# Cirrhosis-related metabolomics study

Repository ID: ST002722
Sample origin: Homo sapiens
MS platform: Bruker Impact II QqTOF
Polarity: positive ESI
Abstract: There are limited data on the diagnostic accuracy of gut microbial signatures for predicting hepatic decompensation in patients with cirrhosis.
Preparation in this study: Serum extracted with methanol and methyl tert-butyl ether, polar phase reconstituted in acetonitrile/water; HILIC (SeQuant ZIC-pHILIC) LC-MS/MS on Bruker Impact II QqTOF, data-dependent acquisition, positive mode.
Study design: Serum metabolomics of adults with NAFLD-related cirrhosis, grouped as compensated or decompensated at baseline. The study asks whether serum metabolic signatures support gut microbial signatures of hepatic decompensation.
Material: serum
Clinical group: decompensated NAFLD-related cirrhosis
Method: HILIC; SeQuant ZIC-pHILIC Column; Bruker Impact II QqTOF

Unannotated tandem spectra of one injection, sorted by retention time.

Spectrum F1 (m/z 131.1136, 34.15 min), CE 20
86.097:100 84.081:36

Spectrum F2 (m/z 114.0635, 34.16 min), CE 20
70.066:100 114.066:73

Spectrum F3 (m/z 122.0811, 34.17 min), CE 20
122.097:100

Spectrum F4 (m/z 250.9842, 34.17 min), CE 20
241.986:100 223.976:91 196.966:79

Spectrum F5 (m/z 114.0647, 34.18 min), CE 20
114.066:100 70.066:49

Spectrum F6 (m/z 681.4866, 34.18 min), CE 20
663.456:100 664.457:49 665.460:20 607.392:18

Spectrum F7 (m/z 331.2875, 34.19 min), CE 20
91.054:100

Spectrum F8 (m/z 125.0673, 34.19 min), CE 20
125.071:100 84.044:58

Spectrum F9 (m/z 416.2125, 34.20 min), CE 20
119.086:100

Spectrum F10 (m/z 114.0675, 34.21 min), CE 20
114.066:100 70.065:68

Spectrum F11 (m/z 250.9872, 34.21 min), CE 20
223.975:100 241.986:85 196.965:64 250.988:56

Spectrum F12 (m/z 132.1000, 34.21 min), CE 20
86.097:100

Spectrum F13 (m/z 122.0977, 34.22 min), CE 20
122.097:100

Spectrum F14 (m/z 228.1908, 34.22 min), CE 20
95.086:100 109.102:56 81.070:53 67.055:40

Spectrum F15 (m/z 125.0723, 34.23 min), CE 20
125.071:100

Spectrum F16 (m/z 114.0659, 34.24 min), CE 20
114.067:100 70.065:68

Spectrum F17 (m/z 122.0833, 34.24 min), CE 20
122.097:100

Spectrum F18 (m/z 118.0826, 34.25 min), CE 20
72.081:100

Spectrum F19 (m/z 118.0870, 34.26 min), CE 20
72.081:100

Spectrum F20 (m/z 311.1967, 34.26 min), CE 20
91.054:100 149.023:34 223.107:31

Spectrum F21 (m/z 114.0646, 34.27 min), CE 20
114.067:100 70.065:49

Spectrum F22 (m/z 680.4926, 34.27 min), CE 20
663.453:100 664.460:53 607.390:24 608.398:12 665.460:11

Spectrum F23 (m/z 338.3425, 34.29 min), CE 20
338.340:100 90.055:64

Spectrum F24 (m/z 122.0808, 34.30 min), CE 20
122.096:100

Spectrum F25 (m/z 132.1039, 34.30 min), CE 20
86.097:100

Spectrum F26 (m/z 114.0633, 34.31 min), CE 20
70.066:100 114.067:74

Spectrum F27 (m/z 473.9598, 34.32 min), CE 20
473.958:100 464.952:90

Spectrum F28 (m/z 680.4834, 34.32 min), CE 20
663.455:100 664.459:44 607.386:15 665.457:9 608.397:7

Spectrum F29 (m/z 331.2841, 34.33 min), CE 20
91.054:100 149.024:26

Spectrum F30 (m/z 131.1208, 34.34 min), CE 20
86.096:100

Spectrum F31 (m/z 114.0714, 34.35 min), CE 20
70.066:100

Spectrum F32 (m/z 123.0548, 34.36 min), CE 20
84.045:100

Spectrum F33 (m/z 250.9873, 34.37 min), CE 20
241.986:100 223.976:94 196.966:58 250.987:52

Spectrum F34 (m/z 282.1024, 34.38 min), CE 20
73.029:100 282.101:89 265.004:45

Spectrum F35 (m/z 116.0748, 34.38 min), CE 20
72.081:100 70.065:32

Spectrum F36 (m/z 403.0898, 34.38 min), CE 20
403.095:100

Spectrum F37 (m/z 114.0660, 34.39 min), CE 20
114.067:100 70.066:78

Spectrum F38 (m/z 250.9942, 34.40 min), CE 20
223.976:100 241.987:84 196.965:76

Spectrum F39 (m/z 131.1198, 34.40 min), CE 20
86.097:100

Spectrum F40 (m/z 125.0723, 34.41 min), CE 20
125.071:100 84.045:89

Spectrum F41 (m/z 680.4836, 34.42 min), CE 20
663.456:100 664.460:59 607.394:28 665.465:13

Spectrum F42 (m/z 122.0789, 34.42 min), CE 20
122.097:100

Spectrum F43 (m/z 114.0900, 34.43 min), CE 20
70.065:100

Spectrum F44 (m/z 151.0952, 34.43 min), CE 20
95.060:100

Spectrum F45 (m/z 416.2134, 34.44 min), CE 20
119.086:100

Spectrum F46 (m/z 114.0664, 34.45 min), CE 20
114.067:100 70.065:52

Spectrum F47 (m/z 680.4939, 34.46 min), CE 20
663.454:100 664.459:50 607.392:23 665.466:14 608.396:11

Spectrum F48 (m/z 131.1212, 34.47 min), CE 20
86.097:100 131.118:22

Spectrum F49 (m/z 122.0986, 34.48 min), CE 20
122.097:100

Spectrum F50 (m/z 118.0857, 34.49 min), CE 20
72.081:100

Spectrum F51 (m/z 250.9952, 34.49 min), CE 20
223.977:100 241.987:81 196.966:46

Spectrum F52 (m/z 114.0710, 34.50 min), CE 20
70.065:100

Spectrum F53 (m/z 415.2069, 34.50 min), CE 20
119.086:100

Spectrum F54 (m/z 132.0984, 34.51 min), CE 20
86.096:100

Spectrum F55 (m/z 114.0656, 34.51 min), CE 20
114.066:100 70.065:82

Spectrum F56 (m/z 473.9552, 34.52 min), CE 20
464.957:100 473.954:85

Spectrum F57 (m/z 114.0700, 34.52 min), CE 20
114.066:100 70.065:58

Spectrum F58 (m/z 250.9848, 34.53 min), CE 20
223.976:100 241.987:82 196.965:60 250.987:53

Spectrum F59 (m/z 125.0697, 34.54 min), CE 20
125.071:100

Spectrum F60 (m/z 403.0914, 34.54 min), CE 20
403.094:100

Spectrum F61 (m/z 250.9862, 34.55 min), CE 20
241.986:100 223.976:99 196.965:65 250.989:53

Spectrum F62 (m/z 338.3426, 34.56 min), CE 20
90.055:100 338.344:70

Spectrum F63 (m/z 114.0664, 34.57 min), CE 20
114.066:100 70.065:71

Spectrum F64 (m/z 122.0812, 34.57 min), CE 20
122.096:100

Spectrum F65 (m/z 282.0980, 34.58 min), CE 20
282.100:100 73.029:70

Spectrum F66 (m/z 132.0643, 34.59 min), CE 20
86.097:100

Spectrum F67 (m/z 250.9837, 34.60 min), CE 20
223.976:100 241.988:85 196.965:77 250.987:51

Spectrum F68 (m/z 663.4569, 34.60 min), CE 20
663.453:100

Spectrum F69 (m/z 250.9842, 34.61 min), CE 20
241.989:100 223.977:98 250.987:61 196.967:58

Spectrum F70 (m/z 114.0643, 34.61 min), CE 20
114.066:100 70.065:49

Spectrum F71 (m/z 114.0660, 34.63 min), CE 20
114.066:100 70.065:81

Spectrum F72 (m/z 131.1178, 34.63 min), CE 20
86.097:100

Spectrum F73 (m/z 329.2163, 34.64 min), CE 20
91.054:100 149.024:46

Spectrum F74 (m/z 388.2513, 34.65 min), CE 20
149.023:100

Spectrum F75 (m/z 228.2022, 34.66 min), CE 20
95.085:100 81.070:54 67.054:39 109.101:39

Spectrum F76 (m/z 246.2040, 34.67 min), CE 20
246.205:100

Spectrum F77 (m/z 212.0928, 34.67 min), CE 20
212.094:100

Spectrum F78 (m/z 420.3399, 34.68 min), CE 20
171.137:100

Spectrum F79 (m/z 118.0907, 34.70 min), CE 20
72.081:100

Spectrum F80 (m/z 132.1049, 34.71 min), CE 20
86.097:100 89.072:31

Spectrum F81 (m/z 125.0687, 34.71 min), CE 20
125.071:100

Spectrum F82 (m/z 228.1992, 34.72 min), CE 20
95.084:100 109.102:63 81.070:62

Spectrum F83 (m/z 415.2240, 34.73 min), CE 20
119.085:100 135.081:28

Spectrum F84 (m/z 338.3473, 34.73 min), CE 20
90.055:100

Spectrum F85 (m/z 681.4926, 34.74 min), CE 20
663.455:100 664.461:55 607.398:20 665.463:14 608.393:10

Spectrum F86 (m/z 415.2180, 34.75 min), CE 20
119.085:100

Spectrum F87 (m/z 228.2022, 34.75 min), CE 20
95.086:100 67.054:51 175.148:40 81.070:33

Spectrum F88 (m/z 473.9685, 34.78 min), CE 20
473.956:100

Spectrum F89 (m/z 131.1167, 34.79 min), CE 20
86.097:100 89.070:35

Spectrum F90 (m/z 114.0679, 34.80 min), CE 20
114.066:100 70.065:92

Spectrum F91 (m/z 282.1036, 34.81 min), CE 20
282.100:100 73.028:65

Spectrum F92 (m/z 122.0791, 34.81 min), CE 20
122.097:100

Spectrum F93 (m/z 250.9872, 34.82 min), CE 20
241.987:100 223.976:92 250.987:43 196.966:35

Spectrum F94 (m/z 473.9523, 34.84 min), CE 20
464.960:100

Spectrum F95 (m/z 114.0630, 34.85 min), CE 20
114.067:100 70.065:79

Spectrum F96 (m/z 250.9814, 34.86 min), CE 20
223.976:100 241.987:61 196.965:55

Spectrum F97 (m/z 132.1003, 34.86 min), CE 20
86.097:100 89.072:27

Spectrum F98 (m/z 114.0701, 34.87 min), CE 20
70.065:100 114.066:88

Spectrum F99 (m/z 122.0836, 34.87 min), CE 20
122.096:100

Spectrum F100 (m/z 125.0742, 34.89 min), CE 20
125.071:100 84.045:90

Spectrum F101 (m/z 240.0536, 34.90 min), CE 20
160.097:100

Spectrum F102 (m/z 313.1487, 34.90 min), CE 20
91.055:100 149.023:38 311.200:28

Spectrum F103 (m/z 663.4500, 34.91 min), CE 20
663.461:100

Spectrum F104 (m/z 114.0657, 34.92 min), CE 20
114.066:100 70.066:96

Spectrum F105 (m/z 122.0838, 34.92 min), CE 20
122.097:100

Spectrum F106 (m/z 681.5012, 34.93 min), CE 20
663.455:100 664.457:37 607.391:19 665.460:10 608.397:7

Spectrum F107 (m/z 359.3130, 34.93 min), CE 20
163.075:100

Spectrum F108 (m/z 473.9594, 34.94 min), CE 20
473.963:100 464.956:82

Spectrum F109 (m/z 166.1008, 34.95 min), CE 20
124.089:100 89.059:71

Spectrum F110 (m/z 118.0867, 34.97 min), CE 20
72.081:100

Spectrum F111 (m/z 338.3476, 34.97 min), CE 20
90.055:100 338.343:91 69.070:55

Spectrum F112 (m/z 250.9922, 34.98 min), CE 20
223.975:100 241.987:90 196.967:73

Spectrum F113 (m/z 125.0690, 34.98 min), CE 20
125.072:100

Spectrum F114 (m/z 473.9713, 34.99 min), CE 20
473.960:100

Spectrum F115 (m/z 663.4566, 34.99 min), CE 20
663.462:100 607.395:88

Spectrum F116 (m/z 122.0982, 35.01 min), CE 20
122.096:100

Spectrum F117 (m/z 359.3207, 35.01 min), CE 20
163.076:100

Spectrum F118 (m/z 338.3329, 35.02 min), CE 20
338.341:100
